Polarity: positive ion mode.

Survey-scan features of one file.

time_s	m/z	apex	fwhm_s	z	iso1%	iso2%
606	437.173	1.2e1	7	-	-	-
607	171.986	1.2e1	6	-	-	-
608	303.873	1.6e1	3	-	-	-
608	100.007	1.0e1	7	-	-	-
608	184.980	3.7e1	4	-	-	-
608	111.977	2.5e1	7	-	-	-
608	115.962	2.3e1	8	-	-	-
609	337.232	5.0e1	12	-	-	-
609	346.291	3.6e1	13	-	-	-
610	110.013	3.2e1	5	-	-	-
610	694.386	2.4e1	7	-	-	-
610	730.254	2.1e1	4	1	55	-
610	142.985	1.3e1	4	-	-	-
610	172.971	1.1e1	6	-	-	-
610	142.963	1.1e1	4	-	-	-
611	699.343	4.3e1	5	1	43	-
611	157.074	1.3e1	5	-	-	-
612	139.984	3.6e1	12	-	-	-
613	111.514	1.8e1	3	-	-	-
614	659.348	1.4e1	8	-	-	-
615	353.257	3.0e1	3	-	-	-
615	184.985	2.3e1	3	-	-	-
615	730.268	1.5e1	9	-	-	-
615	223.984	1.3e1	5	-	-	-
616	114.970	1.5e1	6	-	-	-
616	100.011	1.2e1	5	-	-	-
617	381.257	3.4e1	5	-	-	-
617	140.955	1.1e1	3	-	-	-
617	101.067	1.1e1	9	-	-	-
618	353.265	2.7e1	4	-	-	-
618	112.953	1.6e1	8	-	-	-
619	165.981	1.5e1	11	-	-	-
620	169.973	1.4e1	7	-	-	-
620	100.008	1.0e1	5	-	-	-
621	700.360	1.5e1	3	-	-	-
622	186.955	5.9e1	18	-	-	-
622	115.960	2.4e1	6	-	-	-
622	159.963	1.7e1	5	-	-	-
622	113.013	1.2e1	4	-	-	-
623	112.515	1.7e1	14	-	-	-
623	145.929	2.1e1	7	-	-	-
624	112.015	7.0e1	10	-	-	-
624	100.507	2.9e1	4	-	-	-
624	381.251	2.2e1	7	-	-	-
624	138.979	1.0e1	4	-	-	-
625	117.959	1.4e1	6	-	-	-
625	156.987	1.2e1	4	-	-	-
625	111.980	2.6e1	4	-	-	-
626	367.142	3.7e1	13	2	52	-
626	182.966	2.6e1	5	-	-	-
626	571.241	1.1e1	4	-	-	-
626	497.301	3.3e1	6	-	-	-
627	366.137	2.3e1	4	-	-	-
627	128.952	4.7e1	8	-	-	-
627	390.322	1.6e1	4	-	-	-
628	731.272	4.7e1	6	-	-	-
628	261.218	3.5e1	11	-	-	-
628	659.347	2.4e1	6	-	-	-
628	159.958	1.7e1	4	-	-	-
628	677.352	1.3e1	5	-	-	-
628	335.255	2.5e1	3	-	-	-
628	169.972	2.0e1	3	-	-	-
628	111.977	2.0e1	3	-	-	-
628	126.963	1.0e1	7	-	-	-
630	139.981	3.7e1	5	-	-	-
631	128.949	5.4e1	19	-	-	-
631	130.964	4.3e1	13	-	-	-
631	110.016	3.9e1	38	-	-	-
631	157.084	1.4e1	5	-	-	-
632	156.968	1.2e1	7	-	-	-
632	477.273	2.8e1	4	-	-	-
632	677.376	1.1e1	5	-	-	-
633	143.959	3.3e1	23	-	-	-
633	368.139	1.8e1	3	-	-	-
633	112.953	1.7e1	5	-	-	-
633	157.992	1.1e1	8	-	-	-
633	695.398	2.2e1	7	-	-	-
634	569.223	1.2e1	4	-	-	-
634	731.275	3.6e1	4	-	-	-
634	165.984	1.7e1	6	-	-	-
635	492.260	1.4e1	4	-	-	-
636	111.516	2.4e1	5	-	-	-
636	186.956	6.9e1	23	-	-	-
637	701.325	2.0e1	6	-	-	-
637	117.952	1.6e1	5	-	-	-
637	730.264	6.4e1	3	-	-	-
638	100.009	1.2e1	20	-	-	-
638	700.355	4.9e1	6	-	-	-
639	111.982	2.5e1	12	-	-	-
640	169.976	1.6e1	10	-	-	-
640	368.135	1.4e1	4	-	-	-
641	519.325	6.2e1	4	-	-	-
641	477.274	2.5e1	5	-	-	-
641	111.518	3.1e1	22	-	-	-
641	112.514	1.7e1	15	-	-	-
642	476.275	5.4e1	5	-	-	-
643	241.886	3.0e1	4	-	-	-
643	143.958	3.5e1	3	-	-	-
644	184.984	2.5e1	10	-	-	-
644	140.996	1.9e1	4	-	-	-
644	113.012	1.9e1	7	-	-	-
645	497.303	1.1e1	7	-	-	-
646	141.963	6.5e1	4	-	-	-
646	115.963	3.1e1	28	-	-	-
646	241.882	3.1e1	5	-	-	-
646	367.149	2.0e1	10	-	-	-
647	140.990	1.9e1	10	-	-	-
647	157.076	1.3e1	7	-	-	-
647	126.967	1.0e1	8	-	-	-
648	731.284	3.2e1	6	-	-	-
649	476.268	4.5e1	4	-	-	-
649	111.982	1.9e1	4	-	-	-
649	701.347	1.8e1	7	-	-	-
649	497.317	1.2e1	5	-	-	-
649	171.993	1.1e1	5	-	-	-
649	694.386	4.5e1	9	-	-	-
650	730.275	4.6e1	7	-	-	-
650	130.965	4.4e1	25	-	-	-
650	700.343	4.2e1	11	-	-	-
651	143.958	2.6e1	5	-	-	-
651	577.261	2.3e1	5	-	-	-
651	157.078	1.2e1	3	-	-	-
651	366.135	1.1e1	4	-	-	-
653	186.953	4.7e1	8	-	-	-
653	110.016	3.7e1	17	-	-	-
654	128.950	5.2e1	17	-	-	-
654	112.516	1.5e1	6	-	-	-
654	101.502	1.2e1	4	-	-	-
654	142.969	1.0e1	5	-	-	-
656	476.271	5.8e1	4	-	-	-
656	143.955	3.2e1	3	-	-	-
657	112.957	1.4e1	4	-	-	-
658	159.962	1.4e1	17	-	-	-
659	154.996	1.4e1	7	-	-	-
659	110.015	3.7e1	12	-	-	-
660	182.975	1.7e1	5	-	-	-
661	112.962	1.6e1	5	-	-	-
661	334.235	1.0e1	5	-	-	-
661	113.014	1.9e1	5	-	-	-
661	577.254	1.1e1	3	-	-	-
662	113.964	6.9e1	6	-	-	-
662	241.882	3.3e1	14	-	-	-
662	142.960	1.1e1	6	-	-	-
663	112.516	1.8e1	6	-	-	-
663	186.957	5.1e1	5	-	-	-
663	139.985	4.8e1	41	-	-	-
663	111.515	2.5e1	4	-	-	-
664	143.959	3.3e1	14	-	-	-
664	157.998	1.2e1	3	-	-	-
665	291.191	1.6e1	7	-	-	-
665	165.983	1.3e1	7	-	-	-
666	521.328	4.7e1	4	-	-	-
666	101.070	1.4e1	7	-	-	-
667	241.886	2.7e1	4	-	-	-
668	111.519	3.7e1	5	-	-	-
668	579.294	1.8e1	4	-	-	-
668	157.082	1.2e1	3	-	-	-
668	333.241	2.9e1	3	-	-	-
668	126.956	1.0e1	5	-	-	-
669	141.959	6.7e1	24	-	-	-
669	128.950	5.0e1	30	-	-	-
669	113.011	2.5e1	3	-	-	-
670	169.970	1.5e1	4	-	-	-
670	145.924	1.1e1	11	-	-	-
670	277.209	6.1e1	6	-	-	-
670	156.966	1.7e1	4	-	-	-
673	139.983	4.2e1	3	-	-	-
673	110.016	4.2e1	22	-	-	-
674	101.073	1.2e1	5	-	-	-
675	111.979	1.9e1	12	-	-	-
675	145.951	1.7e1	5	-	-	-
677	154.989	2.3e1	5	-	-	-
677	243.886	1.8e1	4	-	-	-
677	142.993	1.1e1	5	-	-	-
677	101.507	1.0e1	6	-	-	-
678	112.514	2.2e1	15	-	-	-
679	115.963	3.5e1	36	-	-	-
679	559.151	1.3e1	4	-	-	-
680	333.235	5.8e1	11	-	-	-
680	113.962	6.2e1	25	-	-	-
680	505.242	1.9e1	11	-	-	-
680	112.959	1.7e1	6	-	-	-
681	139.987	4.9e1	17	-	-	-
682	169.976	1.3e1	5	-	-	-
682	184.983	3.2e1	15	-	-	-
683	186.961	5.4e1	6	-	-	-
683	469.237	3.3e1	6	-	-	-
683	100.010	1.3e1	9	-	-	-
683	154.985	1.9e1	5	-	-	-
683	100.006	1.5e1	4	-	-	-
683	480.290	1.3e1	6	-	-	-
684	113.013	2.2e1	25	-	-	-
684	542.311	3.2e1	11	-	-	-
685	111.518	4.2e1	31	-	-	-
686	141.960	7.1e1	6	-	-	-
686	112.518	1.8e1	5	-	-	-
686	113.963	5.4e1	4	-	-	-
686	287.618	1.1e1	7	-	-	-
687	243.881	1.8e1	5	-	-	-
687	140.996	2.1e1	6	-	-	-
688	184.983	3.6e1	12	-	-	-
688	111.981	1.9e1	10	-	-	-
688	635.197	1.4e1	3	-	-	-
689	569.248	1.1e1	3	-	-	-
690	141.958	5.7e1	4	-	-	-
690	452.229	1.5e1	6	-	-	-
690	559.175	1.4e1	5	-	-	-
690	619.263	1.8e1	5	-	-	-
690	601.243	1.2e1	5	-	-	-
691	101.069	1.6e1	8	-	-	-
691	117.959	1.0e1	3	-	-	-
692	579.279	3.4e1	4	-	-	-
692	335.252	2.9e1	7	-	-	-
692	182.967	2.5e1	4	-	-	-
692	125.969	1.1e1	5	-	-	-
693	497.298	1.2e1	4	-	-	-
694	117.952	1.5e1	3	-	-	-
694	579.269	3.1e1	7	-	-	-
694	114.966	1.1e1	6	-	-	-
695	115.966	3.3e1	6	-	-	-
695	335.260	2.9e1	3	-	-	-
695	527.229	2.8e1	3	-	-	-
695	140.990	2.2e1	5	-	-	-
695	157.079	1.6e1	7	-	-	-
695	101.008	1.1e1	11	-	-	-
696	154.989	2.8e1	7	-	-	-
696	223.988	1.6e1	13	-	-	-
696	110.017	3.8e1	4	-	-	-
696	144.979	1.2e1	8	-	-	-
697	128.948	3.4e1	7	-	-	-
697	141.960	6.1e1	3	-	-	-
697	100.007	1.7e1	6	-	-	-
697	635.191	1.5e1	8	-	-	-
698	241.887	2.9e1	5	-	-	-
698	261.215	1.8e1	7	-	-	-
698	113.963	6.2e1	46	-	-	-
698	303.892	1.1e1	5	-	-	-
699	182.979	2.3e1	4	-	-	-
699	532.334	1.8e1	4	-	-	-
699	165.985	1.7e1	12	-	-	-
700	353.268	6.6e1	2	1	28	-
700	141.958	5.3e1	4	-	-	-
701	143.956	3.5e1	6	-	-	-
701	333.234	2.6e1	3	-	-	-
701	279.227	2.4e1	3	-	-	-
701	157.083	1.7e1	3	-	-	-
701	568.206	1.3e1	5	-	-	-
702	487.241	5.2e1	12	-	-	-
702	113.009	1.3e1	3	-	-	-
703	142.992	1.1e1	9	-	-	-
703	112.961	2.2e1	4	-	-	-
704	496.330	2.8e1	5	-	-	-
705	542.317	1.7e1	6	-	-	-
705	497.319	1.2e1	4	-	-	-
706	241.887	2.9e1	5	-	-	-
706	112.514	2.4e1	14	-	-	-
706	115.963	2.9e1	21	-	-	-
707	471.241	1.4e1	3	-	-	-
707	126.963	1.0e1	3	-	-	-
707	139.984	4.5e1	8	-	-	-
707	143.961	4.2e1	6	-	-	-
707	223.995	1.3e1	5	-	-	-
708	140.992	2.7e1	3	-	-	-
708	354.264	1.8e1	6	-	-	-
709	568.203	1.0e1	4	-	-	-
709	130.967	2.2e1	12	-	-	-
709	117.951	1.4e1	4	-	-	-
710	165.980	2.3e1	8	-	-	-
711	182.967	3.7e1	5	-	-	-
711	223.985	1.8e1	8	-	-	-
712	533.349	2.0e1	3	-	-	-
713	243.881	1.9e1	10	-	-	-
713	158.002	1.4e1	4	-	-	-
713	138.969	1.1e1	3	-	-	-
714	484.382	3.1e1	5	1	32	-
714	498.389	1.6e1	6	-	-	-
714	169.978	1.3e1	3	-	-	-
714	128.948	4.1e1	5	-	-	-
714	154.987	2.5e1	4	-	-	-
715	445.311	6.2e1	6	-	-	-
715	140.990	3.3e1	3	-	-	-
715	291.244	1.8e1	3	-	-	-
715	489.322	4.1e1	5	-	-	-
715	410.339	2.4e1	4	-	-	-
715	130.965	2.4e1	2	-	-	-
716	182.962	4.1e1	4	-	-	-
716	145.956	1.8e1	4	-	-	-
716	396.329	2.5e1	6	-	-	-
716	100.007	1.7e1	7	-	-	-
717	113.014	2.1e1	18	-	-	-
718	115.965	3.1e1	7	-	-	-
718	371.276	1.9e1	8	-	-	-
718	440.349	2.3e1	6	-	-	-
718	242.880	1.1e1	2	-	-	-
719	195.989	1.1e1	4	-	-	-
719	101.004	1.0e1	5	-	-	-
719	579.281	2.8e1	5	-	-	-
719	140.952	2.0e1	13	-	-	-
719	484.383	1.6e1	3	-	-	-
720	128.948	3.2e1	5	-	-	-
720	379.299	2.6e1	10	-	-	-
720	165.984	2.4e1	9	-	-	-
720	484.365	2.1e1	5	-	-	-
720	241.882	3.8e1	23	-	-	-
720	138.978	1.0e1	4	-	-	-
721	186.960	4.6e1	6	-	-	-
721	117.958	1.5e1	10	-	-	-
721	145.952	2.0e1	7	-	-	-
722	141.955	6.2e1	6	-	-	-
722	459.321	1.5e1	8	-	-	-
722	128.953	3.2e1	6	-	-	-
722	112.517	2.2e1	19	-	-	-
723	157.999	1.3e1	6	-	-	-
723	110.016	4.2e1	123	-	-	-
724	223.990	1.9e1	7	-	-	-
724	498.363	1.9e1	4	-	-	-
724	380.317	1.3e1	7	-	-	-
725	489.327	2.2e1	10	-	-	-
725	163.983	1.0e1	4	-	-	-
726	184.981	4.2e1	6	-	-	-
726	115.964	3.7e1	7	-	-	-
726	140.995	3.2e1	10	-	-	-
726	113.014	1.9e1	10	-	-	-
726	100.504	5.0e1	5	-	-	-
726	313.230	3.9e1	3	-	-	-
726	410.346	1.5e1	3	-	-	-
728	130.964	2.9e1	20	-	-	-
728	223.983	2.1e1	5	-	-	-
728	402.283	2.0e1	4	-	-	-
728	111.981	1.6e1	9	-	-	-
728	111.518	4.0e1	30	-	-	-
729	158.957	5.8e1	4	-	-	-
729	366.321	2.1e1	5	-	-	-
729	142.987	1.7e1	5	-	-	-
729	125.967	1.3e1	5	-	-	-
729	241.882	3.7e1	9	-	-	-
729	380.323	1.7e1	5	-	-	-
730	158.960	6.8e1	45	-	-	-
730	139.986	6.3e1	44	-	-	-
730	143.958	4.5e1	19	-	-	-
730	128.952	3.3e1	3	-	-	-
730	112.515	1.9e1	6	-	-	-
731	165.984	1.9e1	5	-	-	-
731	182.967	4.1e1	10	-	-	-
731	396.320	1.4e1	5	-	-	-
732	111.518	3.8e1	12	-	-	-
732	402.279	1.8e1	5	-	-	-
733	415.291	3.3e1	7	-	-	-
733	142.996	1.1e1	5	-	-	-
733	139.988	6.6e1	5	-	-	-
733	100.507	6.0e1	48	-	-	-
733	184.982	5.2e1	24	-	-	-
733	128.948	2.8e1	15	-	-	-
733	440.347	2.3e1	4	-	-	-
733	125.963	1.4e1	4	-	-	-
734	335.269	4.5e1	4	-	-	-
734	115.963	3.3e1	11	-	-	-
734	415.299	2.9e1	9	-	-	-
734	327.250	2.9e1	5	-	-	-
735	117.961	1.6e1	10	-	-	-
735	156.985	1.1e1	6	-	-	-
735	379.308	2.4e1	6	-	-	-
736	349.288	1.4e1	2	-	-	-
737	100.012	1.6e1	11	-	-	-
737	101.504	1.4e1	3	-	-	-
737	182.962	4.8e1	4	-	-	-
737	241.876	3.5e1	4	-	-	-
737	101.069	2.2e1	9	-	-	-
738	113.962	5.2e1	15	-	-	-
738	128.954	3.0e1	3	-	-	-
739	223.981	2.5e1	6	-	-	-
739	522.333	1.7e1	5	-	-	-
739	416.292	1.1e1	5	-	-	-
740	454.288	6.3e1	3	-	-	-
740	165.979	2.0e1	5	-	-	-
741	182.960	3.3e1	5	-	-	-
741	154.969	2.7e1	8	-	-	-
741	140.995	2.7e1	8	-	-	-
741	243.884	2.9e1	13	-	-	-
741	157.078	1.4e1	6	-	-	-
741	137.962	1.3e1	4	-	-	-
742	371.278	2.6e1	3	-	-	-
742	165.987	2.5e1	10	-	-	-
742	327.248	2.4e1	7	-	-	-
742	126.960	1.1e1	3	-	-	-
743	139.985	6.5e1	17	-	-	-
743	130.965	1.9e1	7	-	-	-
745	145.950	2.9e1	7	-	-	-
745	112.515	2.4e1	4	-	-	-
745	165.983	1.8e1	4	-	-	-
746	101.009	1.5e1	7	-	-	-
747	140.990	3.3e1	10	-	-	-
747	140.953	2.0e1	4	-	-	-
747	157.081	1.3e1	8	-	-	-
747	169.981	1.2e1	5	-	-	-
747	101.510	1.0e1	2	-	-	-
749	115.964	3.0e1	6	-	-	-
749	301.142	2.5e1	3	-	-	-
750	137.961	2.3e1	10	-	-	-
750	141.956	6.0e1	13	-	-	-
